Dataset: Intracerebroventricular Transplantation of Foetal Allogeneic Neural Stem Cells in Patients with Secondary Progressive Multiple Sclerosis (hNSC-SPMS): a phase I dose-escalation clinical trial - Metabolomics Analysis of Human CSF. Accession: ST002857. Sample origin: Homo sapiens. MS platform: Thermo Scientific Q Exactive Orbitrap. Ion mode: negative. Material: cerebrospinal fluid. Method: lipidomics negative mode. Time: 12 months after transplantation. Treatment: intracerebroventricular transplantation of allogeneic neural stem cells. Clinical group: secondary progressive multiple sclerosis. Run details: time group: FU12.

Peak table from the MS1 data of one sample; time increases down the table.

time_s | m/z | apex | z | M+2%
23 | 680.9586 | 1.6e5 | - | -
23 | 672.9713 | 1.5e5 | - | -
23 | 344.9327 | 1.4e5 | - | -
23 | 426.9613 | 1.2e5 | - | -
23 | 508.9645 | 1.1e5 | - | -
23 | 598.9549 | 1.1e5 | - | -
24 | 246.9811 | 7.2e5 | 1 | -
24 | 450.9802 | 2.7e5 | - | -
24 | 368.9770 | 2.4e5 | - | -
24 | 286.9740 | 1.9e5 | - | -
24 | 227.0410 | 1.3e5 | - | -
24 | 225.0073 | 1.7e5 | - | -
25 | 261.0985 | 3.6e5 | - | -
25 | 365.0317 | 1.3e5 | 1 | -
26 | 447.0350 | 1.2e5 | - | -
29 | 283.0287 | 1.9e5 | - | -
31 | 165.0400 | 3.6e6 | 1 | 7
31 | 149.0085 | 2.3e6 | 1 | 7
31 | 166.0395 | 3.8e5 | 1 | 4
31 | 150.0081 | 2.4e5 | 1 | -
33 | 241.0388 | 2.0e5 | - | -
46 | 198.0589 | 1.4e5 | 1 | -
47 | 178.0978 | 1.6e5 | - | -
66 | 223.3761 | 4.4e5 | 1 | 11
66 | 222.6781 | 2.7e5 | 1 | 10
66 | 239.4459 | 1.4e5 | - | -
66 | 222.6832 | 3.1e5 | - | -
71 | 222.6794 | 2.1e5 | - | -
81 | 222.6791 | 3.0e5 | - | -
82 | 331.0527 | 1.3e5 | 1 | -
82 | 317.0369 | 8.7e5 | - | -
82 | 223.3755 | 4.0e5 | 1 | -
82 | 203.0225 | 3.5e5 | - | -
82 | 239.4449 | 1.3e5 | - | -
82 | 319.0335 | 1.3e5 | - | -
83 | 318.0363 | 1.6e5 | - | -
85 | 298.0461 | 3.1e5 | - | -
85 | 299.0437 | 2.3e5 | 1 | -
85 | 297.0471 | 1.7e6 | - | -
86 | 473.2180 | 2.6e6 | 1 | 5
87 | 223.0279 | 1.5e8 | - | -
87 | 239.0593 | 5.9e7 | - | -
87 | 224.0282 | 2.6e7 | 1 | 5
87 | 225.0249 | 1.6e7 | 1 | 3
87 | 240.0592 | 7.5e6 | 1 | 6
87 | 241.0563 | 6.1e6 | 1 | 4
87 | 321.0503 | 2.0e5 | 1 | 28
87 | 438.8250 | 1.9e5 | - | -
87 | 283.0855 | 1.2e5 | - | -
87 | 335.5703 | 1.2e5 | - | -
87 | 261.0417 | 1.2e5 | - | -
88 | 141.0158 | 2.2e5 | - | -
88 | 239.4444 | 2.0e5 | - | -
89 | 222.6790 | 5.1e5 | - | -
89 | 238.6720 | 1.7e5 | - | -
89 | 223.3742 | 5.0e5 | 1 | 12
90 | 202.0257 | 2.7e5 | - | -
90 | 141.0158 | 2.2e5 | - | -
91 | 222.6841 | 1.9e5 | - | -
91 | 235.9735 | 4.9e5 | - | -
96 | 225.0073 | 3.4e5 | - | -
101 | 313.0786 | 8.0e6 | 1 | 14
101 | 298.0468 | 1.5e6 | 1 | 8
101 | 331.0528 | 2.5e5 | 1 | 13
101 | 316.0746 | 1.5e5 | 1 | -
104 | 473.2181 | 3.4e6 | 1 | 5
107 | 301.0775 | 4.5e5 | 1 | 4
107 | 299.0809 | 4.5e6 | - | -
107 | 300.0804 | 6.5e5 | 1 | 5
107 | 167.0192 | 2.3e5 | - | -
107 | 285.0653 | 2.2e5 | - | -
110 | 265.1481 | 1.2e5 | - | -
113 | 297.1530 | 1.4e5 | 1 | 7
115 | 371.0660 | 9.7e5 | 1 | 15
115 | 359.0478 | 1.6e5 | 1 | 12
117 | 307.1916 | 1.4e5 | 1 | -
119 | 165.0399 | 2.3e7 | 1 | 7
119 | 149.0085 | 1.7e7 | 1 | 7
119 | 166.0395 | 2.4e6 | 1 | 3
119 | 150.0081 | 1.8e6 | 1 | 4
119 | 339.2001 | 2.0e5 | 1 | 11
119 | 167.0192 | 1.7e5 | - | -
119 | 165.2607 | 1.6e5 | - | -
119 | 164.8176 | 1.6e5 | - | -
119 | 150.9878 | 1.4e5 | - | -
120 | 389.0767 | 3.4e7 | 1 | 18
120 | 435.0820 | 8.7e5 | 1 | 21
120 | 317.0370 | 7.8e5 | - | -
120 | 449.0436 | 7.6e5 | 1 | 21
120 | 671.1001 | 3.9e5 | 1 | 45
120 | 599.0605 | 3.6e5 | 1 | 45
120 | 393.0701 | 3.5e5 | 1 | 28
120 | 471.0802 | 2.5e5 | 1 | 13
120 | 377.0041 | 2.2e5 | 1 | -
120 | 521.0829 | 2.2e5 | 1 | 29
120 | 224.0316 | 2.1e5 | - | -
120 | 433.0664 | 1.9e5 | 1 | 17
120 | 318.0360 | 1.5e5 | - | -
121 | 313.0786 | 1.5e7 | 1 | 13
121 | 297.0472 | 1.2e7 | - | -
121 | 298.0466 | 2.4e6 | - | -
121 | 449.0978 | 1.7e6 | 1 | 18
121 | 299.0439 | 1.6e6 | - | -
121 | 425.0534 | 1.2e6 | 1 | 57
121 | 452.0725 | 3.2e5 | 1 | 19
121 | 316.0745 | 3.2e5 | - | -
121 | 300.0434 | 1.9e5 | 1 | -
121 | 505.0518 | 1.2e5 | 1 | 27
121 | 315.0583 | 3.5e5 | - | -
123 | 311.1689 | 4.3e5 | - | -
123 | 205.1592 | 2.2e5 | 1 | -
124 | 233.1544 | 1.7e5 | 1 | -
126 | 199.1697 | 1.8e5 | - | -
130 | 325.1844 | 3.6e5 | 1 | 5
131 | 403.0921 | 3.3e6 | 1 | 17
131 | 361.2598 | 2.2e5 | 1 | -
133 | 224.0273 | 1.7e7 | 1 | 2
133 | 225.0249 | 1.3e7 | 1 | 3
133 | 223.3750 | 3.6e5 | - | -
133 | 497.0929 | 3.5e5 | - | -
133 | 321.0503 | 3.1e5 | 1 | -
133 | 222.6836 | 2.5e5 | - | -
133 | 498.0935 | 2.0e5 | - | -
133 | 499.0901 | 1.9e5 | 1 | 19
133 | 222.9340 | 1.2e5 | - | -
134 | 239.0593 | 3.7e7 | - | -
134 | 240.0582 | 4.7e6 | 1 | 6
134 | 222.6798 | 4.8e5 | - | -
134 | 438.8244 | 1.6e5 | - | -
134 | 223.3793 | 1.3e5 | - | -
134 | 243.0532 | 1.2e5 | - | -
134 | 141.0158 | 1.8e5 | - | -
135 | 373.0994 | 1.5e5 | - | -
135 | 316.0750 | 1.3e5 | - | -
135 | 297.2435 | 1.3e5 | - | -
136 | 279.2330 | 1.2e5 | 1 | -
137 | 387.0974 | 3.7e5 | 1 | -
137 | 339.2000 | 2.7e5 | 1 | -
137 | 449.0614 | 2.1e5 | - | -
138 | 507.0849 | 2.4e5 | 1 | -
138 | 210.0659 | 1.4e5 | - | -
139 | 165.2607 | 2.5e5 | 1 | -
139 | 164.8178 | 2.1e5 | - | -
139 | 433.3170 | 1.7e5 | - | -
139 | 469.0875 | 1.2e5 | - | -
139 | 423.0737 | 1.2e5 | - | -
139 | 165.0399 | 4.0e7 | 1 | 7
139 | 149.0084 | 3.2e7 | 1 | 7
139 | 166.0395 | 4.2e6 | 1 | 4
139 | 150.0080 | 3.4e6 | 1 | 3
139 | 209.0665 | 1.3e6 | 1 | 8
139 | 150.9877 | 3.2e5 | - | -
139 | 240.0638 | 2.7e5 | - | -
139 | 167.0192 | 2.3e5 | - | -
139 | 141.0158 | 1.7e5 | - | -
140 | 224.0321 | 4.4e5 | - | -
140 | 452.0723 | 3.8e5 | 1 | 16
141 | 389.0766 | 5.7e7 | 1 | 18
141 | 449.0976 | 3.0e6 | 1 | 17
141 | 599.0603 | 1.8e6 | 1 | 37
141 | 425.0533 | 1.8e6 | 1 | 48
141 | 671.1000 | 1.6e6 | 1 | 45
141 | 435.0819 | 1.4e6 | 1 | 22
141 | 317.0369 | 1.2e6 | - | -
141 | 393.0696 | 6.2e5 | 1 | -
141 | 471.0798 | 5.1e5 | 1 | 18
141 | 509.0643 | 3.1e5 | 1 | 22
141 | 318.0360 | 2.4e5 | - | -
141 | 419.0505 | 2.2e5 | 1 | -
141 | 319.0333 | 1.7e5 | 1 | -
141 | 581.0490 | 1.5e5 | 1 | -
141 | 744.1399 | 1.4e5 | 1 | 25
141 | 226.9865 | 1.3e5 | - | -
141 | 449.0434 | 5.0e6 | 1 | 24
141 | 377.0039 | 8.9e5 | 1 | 15
141 | 304.9643 | 3.4e5 | 1 | 15
141 | 433.0663 | 3.3e5 | 1 | 27
141 | 359.0843 | 2.7e5 | 1 | 20
141 | 388.2733 | 2.3e5 | - | -
141 | 431.3015 | 2.3e5 | - | -
141 | 575.0701 | 2.1e5 | - | -
141 | 743.1395 | 1.7e5 | - | -
141 | 531.0461 | 1.7e5 | 1 | -
141 | 375.0249 | 1.5e5 | - | -
141 | 347.0112 | 1.3e5 | - | -
141 | 437.0251 | 1.2e5 | - | -
142 | 255.2328 | 8.3e6 | 1 | 1
142 | 645.3170 | 4.6e5 | 1 | 23
142 | 337.2363 | 1.7e5 | - | -
143 | 140.0706 | 1.2e5 | - | -
143 | 313.0956 | 1.2e5 | - | -
144 | 695.3124 | 5.6e5 | 1 | 11
145 | 281.2487 | 5.7e5 | 1 | -
145 | 581.1404 | 4.2e5 | 1 | 26
145 | 205.1591 | 3.6e5 | 1 | -
145 | 222.9365 | 1.4e5 | - | -
145 | 135.0470 | 1.2e5 | 1 | -
146 | 313.0786 | 1.2e7 | - | -
146 | 240.0583 | 7.7e6 | - | -
146 | 241.0563 | 6.0e6 | - | -
146 | 389.2910 | 1.8e6 | 1 | 3
146 | 315.0751 | 1.5e6 | 1 | -
146 | 223.3744 | 8.9e5 | 1 | 10
146 | 222.6795 | 8.2e5 | - | -
146 | 571.1115 | 5.9e5 | 1 | 63
146 | 239.4436 | 2.9e5 | - | -
146 | 238.6726 | 2.7e5 | - | -
146 | 395.0686 | 2.3e5 | 1 | 35
146 | 283.0858 | 1.9e5 | - | -
146 | 141.0157 | 1.9e5 | - | -
146 | 223.1218 | 1.5e5 | - | -
146 | 223.6774 | 1.3e5 | - | -
146 | 598.1303 | 1.2e5 | 1 | -
147 | 635.0368 | 3.0e5 | 1 | 67
147 | 509.0097 | 2.9e5 | 1 | 35
147 | 166.0864 | 2.9e5 | - | -
148 | 463.0591 | 5.4e5 | 1 | 26
149 | 224.0277 | 2.8e7 | - | -
149 | 227.2012 | 6.3e5 | 1 | -
150 | 524.0622 | 1.7e5 | - | -
152 | 403.0921 | 6.3e6 | 1 | 18
152 | 448.0645 | 4.3e5 | - | -
152 | 387.0611 | 2.9e5 | - | -
152 | 331.0529 | 1.6e5 | - | -
152 | 226.0068 | 1.4e5 | - | -
152 | 223.3784 | 4.5e5 | - | -
152 | 866.2166 | 3.5e5 | 1 | -
152 | 865.2156 | 3.3e5 | - | -
153 | 223.0279 | 1.9e8 | - | -
153 | 239.0593 | 6.1e7 | 1 | 1
153 | 225.0249 | 2.0e7 | 1 | 3
153 | 923.2400 | 1.6e7 | 1 | 77
153 | 226.0242 | 1.6e6 | 1 | -
153 | 593.1224 | 1.6e6 | - | -
153 | 743.1397 | 1.0e6 | - | -
153 | 744.1400 | 8.4e5 | 1 | 40
153 | 815.1798 | 6.9e5 | 1 | 55
153 | 317.0368 | 6.4e5 | - | -
153 | 595.1207 | 5.4e5 | 1 | -
153 | 242.0557 | 5.4e5 | - | -
153 | 392.0735 | 4.7e5 | - | -
153 | 321.0503 | 4.4e5 | 1 | 24
153 | 361.2598 | 3.9e5 | - | -
153 | 611.1323 | 3.6e5 | 1 | -
153 | 501.0867 | 3.0e5 | - | -
153 | 510.1198 | 2.8e5 | - | -
153 | 683.1723 | 2.8e5 | - | -
153 | 243.0532 | 2.3e5 | - | -
153 | 833.1889 | 2.1e5 | - | -
153 | 834.1898 | 1.9e5 | 1 | -
153 | 536.1350 | 1.5e5 | - | -
153 | 529.1034 | 1.3e5 | - | -
153 | 335.5697 | 1.3e5 | - | -
153 | 685.1714 | 1.3e5 | - | -
153 | 208.9758 | 1.2e5 | - | -
154 | 507.1212 | 3.0e6 | - | -
154 | 241.0390 | 6.7e5 | - | -
154 | 524.1117 | 3.1e5 | 1 | 31
154 | 242.0610 | 1.9e5 | - | -
154 | 228.9657 | 1.5e5 | - | -
155 | 373.0452 | 3.6e6 | 1 | 18
155 | 301.0056 | 3.5e5 | - | -
155 | 158.9744 | 3.0e5 | - | -
155 | 1135.2210 | 1.8e5 | - | -
155 | 537.1335 | 1.8e5 | - | -
155 | 253.2169 | 1.7e5 | - | -
155 | 358.0139 | 1.5e5 | - | -
155 | 499.0718 | 1.5e5 | - | -
155 | 707.0760 | 1.4e5 | - | -
156 | 223.3752 | 9.5e5 | - | -
156 | 151.0053 | 6.8e5 | 1 | -
156 | 222.6838 | 5.5e5 | - | -
156 | 745.3876 | 1.7e5 | 1 | -
156 | 238.6772 | 1.5e5 | - | -
156 | 206.9963 | 1.3e5 | - | -
157 | 283.2643 | 5.1e6 | 1 | -
157 | 645.1304 | 4.3e5 | 1 | 71
157 | 655.1591 | 3.6e5 | 1 | -
157 | 135.0470 | 1.6e5 | - | -
157 | 672.1475 | 1.4e5 | 1 | -
157 | 225.0072 | 8.3e5 | - | -
157 | 141.0157 | 1.9e5 | - | -
157 | 343.0528 | 1.5e5 | - | -
158 | 387.0974 | 6.4e5 | 1 | -
158 | 475.1307 | 1.4e5 | - | -
158 | 447.0642 | 1.2e6 | - | -
158 | 507.0857 | 4.6e5 | 1 | 25
158 | 449.0613 | 3.1e5 | - | -
158 | 241.2169 | 2.6e5 | 1 | -
158 | 417.3227 | 2.4e5 | 1 | -
158 | 283.1662 | 1.6e5 | - | -
159 | 279.2331 | 2.4e5 | - | -
160 | 135.0470 | 1.7e5 | - | -
160 | 579.0679 | 1.6e5 | - | -
161 | 575.0699 | 7.3e5 | 1 | 61
161 | 623.1263 | 2.0e5 | 1 | 40
161 | 1001.2159 | 1.3e5 | 1 | 73
161 | 449.0435 | 5.9e6 | 1 | 23
161 | 602.0891 | 6.2e5 | - | -
161 | 437.0253 | 1.4e5 | - | -
161 | 655.1232 | 1.3e5 | 1 | -
161 | 893.1564 | 1.3e5 | 1 | 61
161 | 333.1383 | 1.2e5 | - | -
162 | 453.0369 | 1.4e5 | - | -
162 | 998.2598 | 1.3e5 | - | -
162 | 655.4221 | 1.2e5 | - | -
163 | 377.0037 | 1.2e6 | 1 | 16
163 | 695.3121 | 1.0e6 | 1 | 9
163 | 419.0509 | 4.9e5 | 1 | 18
163 | 304.9644 | 4.7e5 | - | -
163 | 603.0878 | 4.5e5 | 1 | 25
163 | 509.0642 | 4.4e5 | 1 | 31
163 | 347.0112 | 2.2e5 | - | -
163 | 141.0157 | 2.0e5 | - | -
163 | 1224.2738 | 1.7e5 | - | -
163 | 522.3241 | 1.2e5 | - | -
163 | 274.9721 | 1.1e5 | - | -
164 | 1074.2574 | 6.2e5 | - | -
164 | 648.1093 | 5.5e5 | - | -
164 | 675.1294 | 4.0e5 | - | -
164 | 222.6839 | 3.7e5 | - | -
164 | 492.0914 | 3.5e5 | - | -
164 | 650.1081 | 3.1e5 | 1 | 21
164 | 597.0798 | 2.2e5 | 1 | -
164 | 238.6773 | 1.4e5 | - | -
164 | 433.0110 | 1.3e5 | - | -
164 | 232.9241 | 1.2e5 | - | -
165 | 297.0471 | 1.9e7 | - | -
165 | 298.0461 | 3.5e6 | - | -
165 | 299.0438 | 2.8e6 | 1 | 4
165 | 311.0993 | 2.0e6 | - | -
165 | 571.1115 | 6.6e5 | 1 | 54
165 | 395.0686 | 4.1e5 | 1 | 20
165 | 315.0583 | 3.9e5 | - | -
165 | 312.0989 | 3.3e5 | - | -
165 | 581.1400 | 3.2e5 | - | -
165 | 438.8232 | 2.8e5 | - | -
165 | 135.0470 | 2.2e5 | - | -
165 | 695.1652 | 2.1e5 | 1 | -
165 | 582.1402 | 2.1e5 | - | -
165 | 221.0486 | 1.8e5 | - | -
165 | 222.9371 | 1.6e5 | - | -
165 | 583.1388 | 1.5e5 | - | -
166 | 255.2328 | 1.2e7 | 1 | 1
166 | 223.3755 | 9.0e5 | 1 | 9
166 | 222.6784 | 6.1e5 | - | -
166 | 357.0139 | 5.3e5 | - | -
166 | 717.3569 | 3.8e5 | - | -
166 | 239.4453 | 2.3e5 | - | -
166 | 238.6718 | 1.6e5 | - | -
166 | 223.1190 | 1.5e5 | - | -
166 | 659.0262 | 1.3e5 | - | -
166 | 599.0601 | 2.1e6 | 1 | 35
166 | 299.0265 | 2.0e6 | - | -
166 | 635.0368 | 1.2e6 | 1 | 63
166 | 509.0096 | 5.1e5 | 1 | 26
166 | 431.0330 | 4.4e5 | 1 | 19
166 | 1134.2241 | 3.8e5 | 1 | -
166 | 1133.2234 | 3.0e5 | - | -
166 | 718.3586 | 2.9e5 | 1 | -
166 | 301.0231 | 2.7e5 | - | -
166 | 337.2362 | 2.6e5 | - | -
166 | 465.0565 | 2.3e5 | - | -
166 | 520.1033 | 1.8e5 | - | -
166 | 490.9979 | 1.5e5 | - | -
167 | 662.0556 | 4.4e5 | 1 | 46
167 | 158.9744 | 3.5e5 | - | -
167 | 464.0603 | 2.8e5 | - | -
167 | 1061.1823 | 1.7e5 | 1 | 100
167 | 759.0427 | 1.5e5 | - | -
168 | 389.2910 | 3.3e6 | 1 | 3
168 | 579.1797 | 1.5e5 | - | -
168 | 683.0916 | 1.2e5 | - | -
168 | 150.0079 | 5.7e5 | - | -
168 | 670.1208 | 1.5e5 | - | -
168 | 997.2586 | 1.5e5 | - | -
168 | 311.2955 | 1.2e5 | - | -
169 | 281.2486 | 8.7e5 | 1 | -
169 | 511.1172 | 1.2e5 | - | -
169 | 523.0615 | 4.3e5 | - | -
169 | 525.0590 | 1.4e5 | - | -
171 | 460.0939 | 5.4e5 | - | -
171 | 300.0254 | 4.0e5 | - | -
171 | 505.0504 | 3.2e5 | - | -
171 | 983.2047 | 1.2e5 | 1 | 92
171 | 598.1007 | 1.2e5 | - | -
172 | 393.0703 | 1.4e5 | - | -
172 | 269.2486 | 2.0e5 | - | -
172 | 460.8373 | 1.6e5 | - | -
172 | 281.0160 | 1.6e5 | - | -
172 | 748.1440 | 1.3e5 | - | -
173 | 371.0659 | 3.8e6 | 1 | 16
173 | 543.1206 | 1.0e6 | 1 | 29
173 | 317.0369 | 5.6e5 | 1 | 18
173 | 683.1729 | 4.8e5 | 1 | 48
173 | 282.9948 | 2.7e5 | - | -
173 | 359.0839 | 2.3e5 | - | -
173 | 1136.2214 | 2.1e5 | 1 | -
173 | 461.3900 | 1.7e5 | - | -
173 | 529.1033 | 1.5e5 | - | -
